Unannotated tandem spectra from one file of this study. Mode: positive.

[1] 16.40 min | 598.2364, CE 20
**>50%** 284.0932
**10-50%** 510.2616,302.1038,283.0952
**<10%** 554.2491,408.1806,301.1052

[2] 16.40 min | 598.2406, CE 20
**>50%** 284.0935
**10-50%** 510.2617,302.1043,283.0959
**<10%** 598.2390,537.4688,502.8834,488.3662,467.9788,414.9787,408.1804,393.1034,301.1041,275.9346,261.1548,215.0399

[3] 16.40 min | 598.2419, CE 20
**>50%** 284.0930
**10-50%** 302.1039,283.0953
**<10%** 590.2279,554.2513,510.2601,449.5290,426.1917,408.1816,333.8092,325.1186,301.1051,178.2261

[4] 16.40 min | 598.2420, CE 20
**>50%** 284.0934
**10-50%** 510.2623,302.1042,283.0964
**<10%** 598.2422,548.3255,398.9381,303.0558,301.7287,245.8761,188.2149,178.2260,158.9848,154.1058,100.0290,94.9542,72.9426,71.9467

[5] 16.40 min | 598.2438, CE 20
**>50%** 284.0934
**10-50%** 510.2632,302.1042,283.0960
**<10%** 598.2388,554.2517,546.3572,493.2365,456.1417,441.5389,395.1552,369.1473,363.2452,325.1195,310.8152,301.1054,300.7130,261.0615,148.0462,144.8516

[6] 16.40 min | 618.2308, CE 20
**>50%** 618.2310
**<10%** 558.4890,550.9847,523.0717,464.7065,440.2793,372.3965,348.2366,164.1726,143.8582,76.0161

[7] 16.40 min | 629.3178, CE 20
**>50%** 629.3156
**<10%** 614.6872,520.0144,519.4514,496.7025,488.9902,473.0510,426.9110,370.9025,321.1130,315.1293,293.9268,293.1473,279.8701,239.1920,205.9204,89.9188,82.0275,57.0861

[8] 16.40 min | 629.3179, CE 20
**>50%** 629.3159
**<10%** 596.6114,589.4127,585.6523,451.1806,391.3767,370.2788,255.8526,234.1206,211.0441,198.1822,143.8552,137.0622,105.0568,83.0816,80.9261,70.9728

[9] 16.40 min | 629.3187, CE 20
**>50%** 629.3160
**<10%** 574.8623,512.7560,511.4695,502.4470,394.2915,318.0538,294.2483,192.1917,178.2152,140.8423,125.8944,75.9085,70.9781,59.0152

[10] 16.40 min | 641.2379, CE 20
**>50%** 641.2371
**<10%** 618.9407,610.9586,513.2593,506.6074,504.7177,499.6779,429.0436,353.4258,349.9876,305.8495,229.7926,140.8849,123.9945,116.8907,107.9674,106.0767,100.0731

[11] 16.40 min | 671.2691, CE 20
**>50%** 495.2379,327.1227
**10-50%** 503.1533,485.1440,477.2278,443.1332,401.1120,383.1131,369.1336,345.1336,341.0912,283.1330,267.0901,178.2254
**<10%** 668.2894,662.2725,642.9210,638.3679,543.8958,495.1561,387.1445,380.4062,370.1259,359.1012,350.1394,315.1297,309.1132,301.1446,299.0776,285.1020,280.7555,265.1227,207.2056,90.9039,77.8706

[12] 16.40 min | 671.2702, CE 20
**>50%** 495.2383,401.1121,383.1130
**10-50%** 485.1449,477.2285,443.1350,369.1339,341.0910,327.1234,309.1129,267.0906,178.2248
**<10%** 503.4126,503.1570,458.4830,425.1213,401.0253,305.3350,293.1471,283.1329,265.1237,64.9557,54.9212

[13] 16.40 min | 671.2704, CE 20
**>50%** 495.2389,383.1142
**10-50%** 503.1576,485.1450,477.2280,443.1348,401.1119,369.1337,341.0919,327.1233,309.1134,283.1335,267.0909
**<10%** 671.2732,615.0772,611.8294,589.7216,536.8339,528.8294,491.9727,462.8546,437.7534,433.2366,425.1242,392.1058,391.1266,359.1026,345.1335,294.0107,285.1027,285.0541,271.1662,264.1625,263.0576,112.8653,84.9151

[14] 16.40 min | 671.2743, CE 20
**>50%** 495.2386,443.1350,401.1122,383.1135
**10-50%** 503.1573,485.1454,477.2268,369.1342,341.0911,327.1234,309.1132,267.0912
**<10%** 591.5624,575.9707,559.7319,495.2769,472.2980,460.7443,398.8374,381.7146,359.1026,312.0552,280.8704,264.9757,247.1624,178.7874,151.8241,125.8423,73.8955

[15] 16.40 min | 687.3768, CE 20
**>50%** 687.3766
**<10%** 554.3332,474.9971,471.8789,458.0603,391.0026,325.1636,301.6786,299.7221,290.1696,258.7902,246.8425,239.7280,228.9288,196.1161,160.1683

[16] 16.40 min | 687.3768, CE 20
**>50%** 687.3770
**<10%** 668.9792,646.2888,633.1946,585.6819,549.7070,370.8888,370.8634,282.2112,255.7117,220.9634,220.9010,135.1251,109.9823,109.8837,105.1256,99.9329,88.8823,57.9770

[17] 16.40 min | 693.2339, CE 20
**>50%** 204.0871
**10-50%** 186.0764
**<10%** 661.5103,540.1721,529.1227,458.8418,439.2383,433.3768,433.1171,399.6737,314.1219,311.3688,292.2501,270.0868,259.2915,255.0046,221.8363,213.8740,209.8248,168.0651,129.0244,126.0551,126.0371,51.8976

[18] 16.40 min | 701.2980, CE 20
**>50%** 237.1024
**10-50%** 271.1653,178.2260
**<10%** 620.3558,618.4447,431.1452,420.9259,375.0934,293.1473,284.0336,255.1131,226.2795,218.2054,207.7966,194.0963,170.1348,159.0012,98.8840,83.0374,77.0158,65.9196,61.0500,58.0573

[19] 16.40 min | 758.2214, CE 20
**>50%** 488.0635
**10-50%** 487.0670,372.0522
**<10%** 458.0528,442.0578,430.0573,428.0404,412.0461,408.0530,400.0461,384.0525,358.0360,354.0443,330.0420,237.1021,194.0966

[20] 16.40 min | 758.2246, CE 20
**>50%** 488.0640
**10-50%** 487.0666,372.0522
**<10%** 754.8618,554.6871,430.0565,412.0474,408.0535,386.6652,384.0515,330.0421,284.0951,246.0758,237.1025,194.0968,156.9479

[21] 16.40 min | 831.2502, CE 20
**>50%** 487.1028,469.0917
**10-50%** 479.1859,427.0814,401.1117,367.0614,237.1023
**<10%** 815.8849,684.5402,655.2150,560.0521,545.9528,439.1399,410.3082,409.9998,409.0700,401.1460,341.0905,311.0706,293.1472,267.0898,244.2817,238.1053,215.9320,194.0964,175.8798,175.0184,123.0535,104.1077,57.9456

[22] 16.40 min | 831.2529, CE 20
**>50%** 487.1022,469.0919
**10-50%** 479.1850,427.0807,401.1117,367.0602,237.1028
**<10%** 655.2175,542.8515,539.7180,487.0612,485.8047,455.4753,446.0594,409.0718,385.0698,379.9201,374.9765,353.0789,341.0912,315.1287,311.0706,293.1468,277.0949,267.0906,197.8345,194.0964,103.1173,95.9302

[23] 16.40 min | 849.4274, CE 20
**>50%** 579.2708
**10-50%** 535.2835,315.1291,293.1480
**<10%** 785.3672,697.2208,571.2227,535.9121,516.2477,491.2903,491.1103,484.5627,414.1572,362.2437,350.1765,309.8090,290.2636,177.9093,57.9284,50.9062

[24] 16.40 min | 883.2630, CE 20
**>50%** 453.1270
**10-50%** 277.0948,237.1027
**<10%** 858.4194,710.9786,710.9097,485.0647,471.1248,465.4156,400.8630,384.0500,369.0528,293.1476,215.1474,194.0963

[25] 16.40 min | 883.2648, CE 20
**>50%** 453.1272
**10-50%** 277.0950,237.1025
**<10%** 690.8542,689.7364,531.1598,485.0628,471.1253,455.1048,445.1767,437.0935,409.0975,361.9763,339.0927,194.0963,178.2252

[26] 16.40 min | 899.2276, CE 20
**>50%** 487.1024,469.0920
**10-50%** 723.1976,311.0699,237.1023
**<10%** 832.1110,551.3965,547.1633,489.1067,488.1058,487.0606,471.0988,470.0963,443.1132,433.0728,425.1019,409.0709,389.0812,367.0962,365.0808,353.0807,315.1283,293.1466,293.0597,277.0950,194.0962,189.0870,151.1008,141.8463,85.8882

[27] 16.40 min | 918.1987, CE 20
**>50%** 488.0632
**10-50%** 487.0654,372.0516
**<10%** 490.0648,489.0623,412.0464,408.0514,384.0520,358.0356,354.0423,330.0409,237.1024,194.0966

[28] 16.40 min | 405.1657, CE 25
**>50%** 229.1322
**10-50%** 405.1654,229.0833,229.0473
**<10%** 341.1200,341.0903,230.1356,199.0201,167.0841,165.0872,159.0274,141.0166,85.0265

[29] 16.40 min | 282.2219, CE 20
**>50%** 282.2218
**<10%** 89.0599

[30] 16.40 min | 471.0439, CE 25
**>50%** 295.0116,251.0219
**10-50%** 355.0331,313.0221,295.1890,295.1538,295.0489,277.0378
**<10%** 419.3166,409.0415,385.0423,367.0320,337.0222,331.0339,313.1322,295.1212,293.0310,277.0015,269.0327,228.0018,207.0322,161.2090,146.9632,125.8779

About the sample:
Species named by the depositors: Homo sapiens
Data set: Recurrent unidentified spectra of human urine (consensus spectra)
